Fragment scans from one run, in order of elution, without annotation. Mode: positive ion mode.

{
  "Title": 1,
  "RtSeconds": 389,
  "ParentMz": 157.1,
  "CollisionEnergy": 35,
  "mzs": [69.4,81.2,87.2,93.3,97.1,101.2,111.2,113.2,115.2,121.2,125.3,127.1,129.1,139.2],
  "intensities": [3,9,2,7,17,4,16,5,3,12,5,4,33,100]
}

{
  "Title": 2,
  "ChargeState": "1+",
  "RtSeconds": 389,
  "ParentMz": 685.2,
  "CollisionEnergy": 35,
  "mzs": [267.3],
  "intensities": [100]
}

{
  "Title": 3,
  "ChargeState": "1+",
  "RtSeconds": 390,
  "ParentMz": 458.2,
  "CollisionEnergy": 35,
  "mzs": [296.1,324.2,324.8],
  "intensities": [100,26,37]
}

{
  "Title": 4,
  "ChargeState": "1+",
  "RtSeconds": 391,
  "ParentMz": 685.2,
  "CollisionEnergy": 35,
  "mzs": [324.5,627.5],
  "intensities": [65,100]
}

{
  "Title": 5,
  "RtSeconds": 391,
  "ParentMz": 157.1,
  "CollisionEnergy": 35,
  "mzs": [81.3,83.1,86.3,95.5,97.3,99.4,101.1,111.3,113.1,115.2,121.2,124.9,129.2,139.2],
  "intensities": [4,3,3,3,12,5,3,10,6,7,8,3,33,100]
}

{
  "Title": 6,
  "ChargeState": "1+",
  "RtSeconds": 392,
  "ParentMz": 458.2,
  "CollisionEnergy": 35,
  "mzs": [134.2,222.8,277.9,295.0,325.1,412.4,425.0,427.6,441.5],
  "intensities": [95,97,37,27,100,62,31,78,29]
}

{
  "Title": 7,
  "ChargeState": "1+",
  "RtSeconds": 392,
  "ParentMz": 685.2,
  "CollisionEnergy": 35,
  "mzs": [342.9,428.9,429.9,505.3,551.2,667.4],
  "intensities": [38,29,90,100,44,86]
}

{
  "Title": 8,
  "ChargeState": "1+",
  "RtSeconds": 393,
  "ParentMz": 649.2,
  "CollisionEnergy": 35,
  "mzs": [222.9,289.0,324.6,486.1,487.0,612.6],
  "intensities": [12,12,100,23,46,21]
}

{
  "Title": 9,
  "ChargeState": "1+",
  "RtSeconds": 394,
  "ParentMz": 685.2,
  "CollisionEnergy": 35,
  "mzs": [326.2,342.5,429.6,430.2,448.5,505.7],
  "intensities": [36,45,100,68,47,35]
}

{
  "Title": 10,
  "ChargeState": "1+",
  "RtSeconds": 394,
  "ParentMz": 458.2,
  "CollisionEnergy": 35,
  "mzs": [133.2,134.2,145.3,207.5,275.7,277.6,310.0,391.5,395.1,401.4,412.2,414.4,439.7,441.1],
  "intensities": [74,81,21,46,34,34,19,30,53,46,40,25,100,74]
}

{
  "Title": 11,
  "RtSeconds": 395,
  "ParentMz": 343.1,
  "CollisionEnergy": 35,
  "mzs": [145.1,163.0,180.2,181.1,216.2,258.6,271.9,275.1,289.3,290.2,315.0,325.3,326.1,328.2],
  "intensities": [14,9,8,14,6,14,7,6,37,19,15,100,45,8]
}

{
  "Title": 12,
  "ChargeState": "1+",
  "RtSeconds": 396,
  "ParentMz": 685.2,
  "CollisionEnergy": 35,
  "mzs": [207.0,258.1,411.3,430.1,445.0,484.7,639.2],
  "intensities": [100,33,21,86,23,48,44]
}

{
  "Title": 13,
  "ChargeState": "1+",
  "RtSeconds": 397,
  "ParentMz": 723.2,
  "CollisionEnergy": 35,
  "mzs": [441.1,543.0,560.3,680.0],
  "intensities": [100,24,35,44]
}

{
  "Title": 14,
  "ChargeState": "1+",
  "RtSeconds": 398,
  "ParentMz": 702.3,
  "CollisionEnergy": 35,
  "mzs": [341.1,445.0,458.4,503.0,553.0],
  "intensities": [34,100,55,37,53]
}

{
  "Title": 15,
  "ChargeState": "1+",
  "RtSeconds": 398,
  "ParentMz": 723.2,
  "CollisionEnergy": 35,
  "mzs": [381.2,679.8,705.3],
  "intensities": [13,64,100]
}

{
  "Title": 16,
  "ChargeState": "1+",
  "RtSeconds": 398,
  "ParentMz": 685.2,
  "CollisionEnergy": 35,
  "mzs": [355.1,428.9,430.0,625.7],
  "intensities": [100,24,83,87]
}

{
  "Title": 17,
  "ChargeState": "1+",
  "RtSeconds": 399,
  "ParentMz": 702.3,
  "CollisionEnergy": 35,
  "mzs": [371.1],
  "intensities": [100]
}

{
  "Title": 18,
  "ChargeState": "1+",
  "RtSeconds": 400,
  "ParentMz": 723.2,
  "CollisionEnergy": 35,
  "mzs": [440.8,514.3,659.6],
  "intensities": [100,25,12]
}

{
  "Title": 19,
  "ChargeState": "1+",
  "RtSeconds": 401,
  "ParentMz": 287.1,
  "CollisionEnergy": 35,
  "mzs": [168.2,169.2,186.1,197.2,223.2,241.2,269.2],
  "intensities": [14,4,100,16,2,6,6]
}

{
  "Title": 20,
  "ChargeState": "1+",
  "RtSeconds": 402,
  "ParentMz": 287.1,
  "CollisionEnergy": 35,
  "mzs": [168.1,169.3,186.1,197.1,223.1,241.2,269.2],
  "intensities": [13,4,100,18,3,6,5]
}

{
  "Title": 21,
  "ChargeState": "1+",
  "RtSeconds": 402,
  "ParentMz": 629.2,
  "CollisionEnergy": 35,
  "mzs": [186.3,287.3,342.2,355.0,414.0],
  "intensities": [10,100,6,4,9]
}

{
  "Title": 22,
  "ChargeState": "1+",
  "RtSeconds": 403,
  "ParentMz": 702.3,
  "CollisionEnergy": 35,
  "mzs": [221.1,417.2,540.4],
  "intensities": [100,52,38]
}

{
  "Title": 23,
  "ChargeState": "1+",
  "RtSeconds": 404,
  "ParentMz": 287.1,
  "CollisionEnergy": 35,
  "mzs": [168.1,169.2,186.1,197.1,223.2,241.1,269.2],
  "intensities": [14,5,100,17,3,6,5]
}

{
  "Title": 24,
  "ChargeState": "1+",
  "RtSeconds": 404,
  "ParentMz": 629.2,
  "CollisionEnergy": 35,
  "mzs": [269.8,287.2,467.1,506.2,611.4,620.9],
  "intensities": [8,100,24,29,9,50]
}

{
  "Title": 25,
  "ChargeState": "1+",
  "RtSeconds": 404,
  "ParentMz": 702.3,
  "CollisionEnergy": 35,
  "mzs": [603.4],
  "intensities": [100]
}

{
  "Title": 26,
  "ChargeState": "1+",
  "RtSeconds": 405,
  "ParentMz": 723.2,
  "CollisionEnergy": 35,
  "mzs": [321.0,381.0,441.0,495.2,501.0,543.3,687.1],
  "intensities": [34,5,100,25,15,36,13]
}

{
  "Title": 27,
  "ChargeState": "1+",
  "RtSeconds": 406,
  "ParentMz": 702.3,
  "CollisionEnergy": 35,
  "mzs": [635.2,639.5],
  "intensities": [35,100]
}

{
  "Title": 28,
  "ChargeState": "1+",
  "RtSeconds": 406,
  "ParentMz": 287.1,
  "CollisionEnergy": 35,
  "mzs": [168.2,169.3,186.1,197.2,223.2,241.2,269.1],
  "intensities": [11,4,100,19,3,6,6]
}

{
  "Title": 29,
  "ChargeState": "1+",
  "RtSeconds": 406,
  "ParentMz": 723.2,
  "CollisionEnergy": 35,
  "mzs": [289.3,320.6,363.1,380.6,396.2,423.2,440.9,500.7,543.0,613.7,665.9,680.3,704.2,713.6],
  "intensities": [11,7,10,6,13,13,100,6,43,17,25,21,7,26]
}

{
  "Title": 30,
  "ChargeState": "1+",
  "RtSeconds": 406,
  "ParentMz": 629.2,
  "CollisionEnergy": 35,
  "mzs": [286.7,287.7,321.1,376.4,417.3,453.4,464.0,467.4,478.8,519.1,569.2,611.3],
  "intensities": [12,13,44,20,17,29,7,10,28,42,11,100]
}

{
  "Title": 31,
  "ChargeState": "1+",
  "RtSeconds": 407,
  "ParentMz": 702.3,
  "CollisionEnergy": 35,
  "mzs": [455.1,490.2],
  "intensities": [61,100]
}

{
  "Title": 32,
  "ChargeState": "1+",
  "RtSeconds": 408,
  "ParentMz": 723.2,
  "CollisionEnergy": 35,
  "mzs": [380.8,440.5,441.2,500.6,533.6,663.5,666.5,691.3],
  "intensities": [15,100,21,10,5,5,34,19]
}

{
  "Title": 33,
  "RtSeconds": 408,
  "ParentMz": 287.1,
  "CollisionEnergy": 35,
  "mzs": [168.1,169.3,186.1,197.1,223.2,241.2,269.1],
  "intensities": [12,5,100,16,3,6,6]
}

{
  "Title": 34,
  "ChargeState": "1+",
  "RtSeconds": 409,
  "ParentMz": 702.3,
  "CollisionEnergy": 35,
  "mzs": [359.0,561.8,579.9],
  "intensities": [100,67,45]
}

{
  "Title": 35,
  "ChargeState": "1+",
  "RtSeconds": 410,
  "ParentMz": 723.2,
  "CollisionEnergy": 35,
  "mzs": [313.0,337.0,380.7,404.9,431.4,440.2,441.0,477.1,512.8,624.8,673.0,687.1,694.9,705.2],
  "intensities": [48,54,17,41,28,61,87,22,14,39,21,93,17,100]
}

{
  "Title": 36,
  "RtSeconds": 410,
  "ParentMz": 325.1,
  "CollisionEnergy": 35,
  "mzs": [212.1,268.2,269.2,288.9,307.1],
  "intensities": [3,100,19,5,3]
}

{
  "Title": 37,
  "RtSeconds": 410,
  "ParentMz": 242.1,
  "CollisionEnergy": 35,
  "mzs": [156.3,181.4,189.0,198.2,203.3,206.3,207.1,212.2,219.6,224.0,225.0,233.2],
  "intensities": [2,2,13,5,3,4,6,3,2,100,44,4]
}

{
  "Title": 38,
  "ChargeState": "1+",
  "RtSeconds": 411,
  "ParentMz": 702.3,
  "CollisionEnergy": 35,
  "mzs": [256.1,269.9,296.3,322.4,378.4,408.9,445.0,450.3,528.1,562.0,570.3,573.0,579.9],
  "intensities": [6,3,4,7,7,7,5,4,4,15,5,6,100]
}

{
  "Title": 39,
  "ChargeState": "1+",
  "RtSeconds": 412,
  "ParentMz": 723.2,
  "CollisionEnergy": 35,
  "mzs": [255.3,266.2,305.0,369.0,419.6,425.9,481.0,512.8,524.0,572.8,591.1,644.7,688.3,705.1],
  "intensities": [31,17,28,42,23,40,19,33,20,20,19,25,22,100]
}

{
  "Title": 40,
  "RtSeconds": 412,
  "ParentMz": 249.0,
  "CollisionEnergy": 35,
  "mzs": [115.1,120.1,148.2,173.1,185.2,191.6,193.1,203.2,212.2,213.2,230.2,231.1,232.1,240.2],
  "intensities": [22,15,26,100,13,15,15,18,31,17,38,79,75,46]
}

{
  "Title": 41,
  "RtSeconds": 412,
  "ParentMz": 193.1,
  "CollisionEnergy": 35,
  "mzs": [97.5,110.1,122.2,123.3,135.4,137.3,146.4,147.2,151.4,161.1,163.2,165.2,169.8,175.2],
  "intensities": [21,6,5,7,6,13,16,45,22,10,8,15,100,50]
}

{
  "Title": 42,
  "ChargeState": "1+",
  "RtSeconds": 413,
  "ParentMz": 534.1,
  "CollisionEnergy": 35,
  "mzs": [150.2,196.1,220.0,238.1,292.1,304.1,340.1,358.1,414.1,516.2],
  "intensities": [4,100,2,9,3,2,2,50,10,4]
}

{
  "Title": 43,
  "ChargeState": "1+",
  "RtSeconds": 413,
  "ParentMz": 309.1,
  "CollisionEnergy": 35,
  "mzs": [144.2,145.2,162.1,163.1,179.1,180.2,233.1,234.1,246.2,273.1,291.2,292.1],
  "intensities": [3,3,33,23,100,94,8,27,3,2,10,3]
}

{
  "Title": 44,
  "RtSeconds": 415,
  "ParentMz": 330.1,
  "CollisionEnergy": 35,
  "mzs": [136.3,150.2,151.3,168.1,193.5,194.3,195.2,232.5,245.0,286.2,311.2,312.2,314.2,315.2],
  "intensities": [8,51,3,100,3,7,4,2,2,3,8,15,9,6]
}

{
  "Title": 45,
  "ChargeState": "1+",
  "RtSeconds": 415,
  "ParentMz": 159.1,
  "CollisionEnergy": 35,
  "mzs": [97.5,102.4,127.2,131.3,141.2],
  "intensities": [3,4,10,3,100]
}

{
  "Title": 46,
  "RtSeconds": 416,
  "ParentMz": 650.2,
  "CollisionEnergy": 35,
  "mzs": [260.1,393.3,400.3,422.3,424.4,441.9,460.2,488.2,513.2,531.1,577.1,632.1,633.1,636.8],
  "intensities": [31,18,38,67,27,49,19,34,66,76,16,100,30,17]
}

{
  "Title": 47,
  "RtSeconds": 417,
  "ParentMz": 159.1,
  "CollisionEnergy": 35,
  "mzs": [127.0,141.2],
  "intensities": [2,100]
}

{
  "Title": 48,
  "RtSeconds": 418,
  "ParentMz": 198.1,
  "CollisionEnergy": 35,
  "mzs": [152.2,181.1],
  "intensities": [41,100]
}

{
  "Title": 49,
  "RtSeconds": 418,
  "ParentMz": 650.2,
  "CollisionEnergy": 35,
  "mzs": [341.0,356.5,422.2,453.1,481.0,488.1,489.0,503.1,514.5,515.2,521.4,531.2,626.9,632.3],
  "intensities": [15,17,44,17,14,16,19,16,14,15,14,46,36,100]
}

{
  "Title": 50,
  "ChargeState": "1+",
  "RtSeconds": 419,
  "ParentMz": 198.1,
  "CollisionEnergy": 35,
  "mzs": [152.2,181.1],
  "intensities": [41,100]
}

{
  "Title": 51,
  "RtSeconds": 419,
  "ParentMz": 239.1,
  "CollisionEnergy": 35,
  "mzs": [89.3,150.0,167.2,168.1,193.1,195.3,197.2,203.2,209.3,211.0,221.1,222.0,229.8,232.9],
  "intensities": [15,13,25,15,60,12,15,28,18,17,100,64,10,9]
}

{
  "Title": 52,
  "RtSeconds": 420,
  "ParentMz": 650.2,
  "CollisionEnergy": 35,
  "mzs": [246.4,399.7,422.1,488.3,495.4,513.3,518.0,531.1,553.2,606.3,614.3,616.0,632.0,633.2],
  "intensities": [100,37,88,41,30,37,31,32,51,68,54,35,46,70]
}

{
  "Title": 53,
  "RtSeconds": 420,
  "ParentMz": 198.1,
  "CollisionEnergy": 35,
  "mzs": [152.2,181.1],
  "intensities": [41,100]
}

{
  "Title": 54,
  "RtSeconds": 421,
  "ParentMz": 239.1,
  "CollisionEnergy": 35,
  "mzs": [87.3,133.2,137.2,152.3,168.0,179.3,189.6,193.1,197.2,203.2,211.2,221.2,222.0,229.8],
  "intensities": [19,25,14,9,9,8,15,30,8,57,10,100,41,20]
}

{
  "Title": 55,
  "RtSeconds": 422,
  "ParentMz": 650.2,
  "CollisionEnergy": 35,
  "mzs": [241.9,260.3,315.4,393.8,422.2,446.2,452.5,456.3,486.2,488.2,531.3,613.5,632.3,633.5],
  "intensities": [19,31,21,18,100,15,45,24,18,24,55,53,69,44]
}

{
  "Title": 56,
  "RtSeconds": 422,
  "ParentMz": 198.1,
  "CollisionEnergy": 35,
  "mzs": [152.2,181.1],
  "intensities": [45,100]
}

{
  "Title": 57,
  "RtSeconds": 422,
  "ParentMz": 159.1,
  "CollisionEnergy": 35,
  "mzs": [131.2,141.1],
  "intensities": [3,100]
}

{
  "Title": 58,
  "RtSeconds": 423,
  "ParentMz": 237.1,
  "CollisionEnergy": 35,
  "mzs": [86.3,87.3,118.2,119.2,151.3,166.2,167.3,176.1,186.9,190.2,204.9,218.0,219.1],
  "intensities": [100,57,3,2,5,61,6,3,3,3,6,2,4]
}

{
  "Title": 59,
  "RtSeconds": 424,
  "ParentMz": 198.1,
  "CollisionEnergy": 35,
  "mzs": [152.2,181.1],
  "intensities": [42,100]
}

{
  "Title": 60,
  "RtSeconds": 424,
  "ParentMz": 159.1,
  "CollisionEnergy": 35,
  "mzs": [127.1,141.1],
  "intensities": [3,100]
}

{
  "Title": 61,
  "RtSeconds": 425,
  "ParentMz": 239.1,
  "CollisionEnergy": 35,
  "mzs": [87.4,133.1,151.1,167.2,168.2,177.1,179.3,189.8,193.1,203.1,210.6,211.3,221.2,222.2],
  "intensities": [21,35,19,15,15,16,48,24,66,14,15,20,100,27]
}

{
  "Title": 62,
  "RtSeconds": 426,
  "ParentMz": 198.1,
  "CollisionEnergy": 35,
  "mzs": [152.2,181.1],
  "intensities": [43,100]
}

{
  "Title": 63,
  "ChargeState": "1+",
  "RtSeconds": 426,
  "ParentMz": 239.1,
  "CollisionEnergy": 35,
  "mzs": [167.3,169.1,189.7,191.2,193.2,195.1,196.1,203.1,207.1,211.2,218.0,221.0,222.2,233.4],
  "intensities": [78,27,27,52,89,25,29,71,30,32,37,100,48,22]
}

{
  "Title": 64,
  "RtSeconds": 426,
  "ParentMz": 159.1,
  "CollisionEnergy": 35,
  "mzs": [102.3,117.2,127.2,131.2,141.1],
  "intensities": [3,2,3,2,100]
}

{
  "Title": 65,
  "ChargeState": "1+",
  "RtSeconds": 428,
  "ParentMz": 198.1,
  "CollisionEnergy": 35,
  "mzs": [152.2,181.1],
  "intensities": [42,100]
}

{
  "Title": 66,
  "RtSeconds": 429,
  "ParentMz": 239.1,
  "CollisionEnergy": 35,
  "mzs": [121.4,125.3,133.2,158.2,165.2,167.1,168.1,193.2,195.3,202.9,211.1,218.2,221.1,222.2],
  "intensities": [17,21,43,23,16,18,42,28,23,58,47,31,100,25]
}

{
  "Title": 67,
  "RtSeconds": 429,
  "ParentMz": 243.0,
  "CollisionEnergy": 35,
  "mzs": [88.3,140.2,145.3,177.2,178.1,185.3,186.1,197.1,207.4,211.3,215.1,224.1,225.1,225.9],
  "intensities": [5,6,6,30,8,7,8,100,8,12,8,6,66,6]
}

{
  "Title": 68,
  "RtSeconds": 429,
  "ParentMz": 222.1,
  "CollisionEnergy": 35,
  "mzs": [113.2,152.1,169.1,186.4,187.1,203.4,204.2,204.9],
  "intensities": [10,8,14,34,100,2,13,21]
}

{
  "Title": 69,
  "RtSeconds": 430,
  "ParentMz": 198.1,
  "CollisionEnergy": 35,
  "mzs": [152.2,181.1],
  "intensities": [45,100]
}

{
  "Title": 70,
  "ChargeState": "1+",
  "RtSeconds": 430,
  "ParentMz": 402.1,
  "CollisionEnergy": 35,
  "mzs": [139.1,152.2,181.1,198.1],
  "intensities": [2,8,10,100]
}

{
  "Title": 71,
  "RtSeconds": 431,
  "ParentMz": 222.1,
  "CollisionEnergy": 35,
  "mzs": [113.3,152.2,169.1,186.2,187.1,204.0,204.8],
  "intensities": [10,10,13,26,100,12,16]
}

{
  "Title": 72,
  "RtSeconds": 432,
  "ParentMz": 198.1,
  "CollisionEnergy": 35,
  "mzs": [152.2,181.2],
  "intensities": [42,100]
}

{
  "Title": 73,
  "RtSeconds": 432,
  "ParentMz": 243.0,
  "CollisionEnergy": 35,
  "mzs": [87.9,109.1,128.1,132.2,168.1,177.1,178.3,186.1,196.4,197.1,206.6,224.5,225.1,226.0],
  "intensities": [3,6,4,7,7,15,5,22,3,100,3,12,71,6]
}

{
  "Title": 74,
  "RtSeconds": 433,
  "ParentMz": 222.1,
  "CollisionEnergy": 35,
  "mzs": [113.3,152.3,169.1,185.3,186.5,187.1,204.1,205.0],
  "intensities": [14,16,17,4,48,100,16,22]
}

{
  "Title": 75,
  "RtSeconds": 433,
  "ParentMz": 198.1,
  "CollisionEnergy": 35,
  "mzs": [152.1,181.1],
  "intensities": [43,100]
}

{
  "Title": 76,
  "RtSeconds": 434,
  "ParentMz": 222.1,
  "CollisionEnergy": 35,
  "mzs": [113.3,152.2,154.8,169.1,186.2,186.9,204.1,204.9],
  "intensities": [10,21,2,11,24,100,17,16]
}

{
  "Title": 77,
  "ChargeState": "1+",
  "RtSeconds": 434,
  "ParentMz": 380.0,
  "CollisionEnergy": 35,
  "mzs": [310.2,311.9],
  "intensities": [2,100]
}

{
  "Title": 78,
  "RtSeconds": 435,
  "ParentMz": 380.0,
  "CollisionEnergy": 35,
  "mzs": [311.9],
  "intensities": [100]
}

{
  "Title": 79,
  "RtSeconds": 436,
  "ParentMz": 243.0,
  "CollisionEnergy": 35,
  "mzs": [156.3,168.1,177.2,185.4,186.2,197.1,201.7,207.2,214.3,215.2,225.0],
  "intensities": [2,4,3,3,12,100,4,2,3,6,69]
}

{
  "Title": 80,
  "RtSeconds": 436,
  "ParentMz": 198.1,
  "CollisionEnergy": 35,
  "mzs": [152.2,181.2],
  "intensities": [40,100]
}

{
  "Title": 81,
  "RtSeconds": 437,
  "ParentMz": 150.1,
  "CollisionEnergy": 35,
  "mzs": [104.2,133.1],
  "intensities": [31,100]
}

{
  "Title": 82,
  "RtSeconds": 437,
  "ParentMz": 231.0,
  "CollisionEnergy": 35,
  "mzs": [116.3,130.4,147.3,163.1,169.1,184.3,185.0,187.1,189.1,203.3,212.1,213.3,214.3,222.1],
  "intensities": [28,28,28,64,67,55,100,24,48,39,93,82,25,72]
}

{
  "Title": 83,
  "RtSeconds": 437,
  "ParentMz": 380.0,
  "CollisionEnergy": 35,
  "mzs": [311.9],
  "intensities": [100]
}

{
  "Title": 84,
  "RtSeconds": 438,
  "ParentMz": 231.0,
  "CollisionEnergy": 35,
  "mzs": [108.2,135.3,166.1,167.9,168.9,175.3,185.0,195.3,202.3,212.0,213.0,214.1,217.3],
  "intensities": [7,8,9,21,9,37,17,21,13,25,100,7,6]
}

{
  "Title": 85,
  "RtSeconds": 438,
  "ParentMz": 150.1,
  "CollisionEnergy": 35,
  "mzs": [104.3,133.2],
  "intensities": [32,100]
}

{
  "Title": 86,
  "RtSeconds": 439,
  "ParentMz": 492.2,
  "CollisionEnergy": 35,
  "mzs": [150.1,360.2],
  "intensities": [100,3]
}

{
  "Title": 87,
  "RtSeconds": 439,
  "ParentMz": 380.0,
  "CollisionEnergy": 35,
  "mzs": [310.2,311.9],
  "intensities": [2,100]
}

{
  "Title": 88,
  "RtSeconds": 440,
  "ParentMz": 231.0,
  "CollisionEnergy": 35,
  "mzs": [104.2,116.4,129.2,143.4,157.0,170.9,174.4,179.0,199.1,202.1,203.4,212.3,213.1,214.4],
  "intensities": [26,31,33,31,62,31,44,20,29,73,76,100,34,85]
}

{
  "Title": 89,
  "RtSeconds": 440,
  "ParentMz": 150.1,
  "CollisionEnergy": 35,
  "mzs": [104.2,133.1],
  "intensities": [33,100]
}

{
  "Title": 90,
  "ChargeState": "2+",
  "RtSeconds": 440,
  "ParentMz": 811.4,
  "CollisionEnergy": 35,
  "mzs": [666.2,679.9,680.5,722.8,728.0,736.3,737.0,788.5,793.3,1066.5,1164.5,1165.4,1221.7,1222.6],
  "intensities": [13,17,42,13,7,16,100,21,7,7,9,17,5,5]
}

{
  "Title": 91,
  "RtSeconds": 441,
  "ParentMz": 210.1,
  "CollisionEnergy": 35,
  "mzs": [175.1,192.9],
  "intensities": [6,100]
}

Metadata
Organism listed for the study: Spinacia oleracea
MS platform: LTQ-FT (Thermo Fisher Scientific)
Run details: cultivar: Nihon; tissue: leaf; organism: Spinacia oleracea
Dataset: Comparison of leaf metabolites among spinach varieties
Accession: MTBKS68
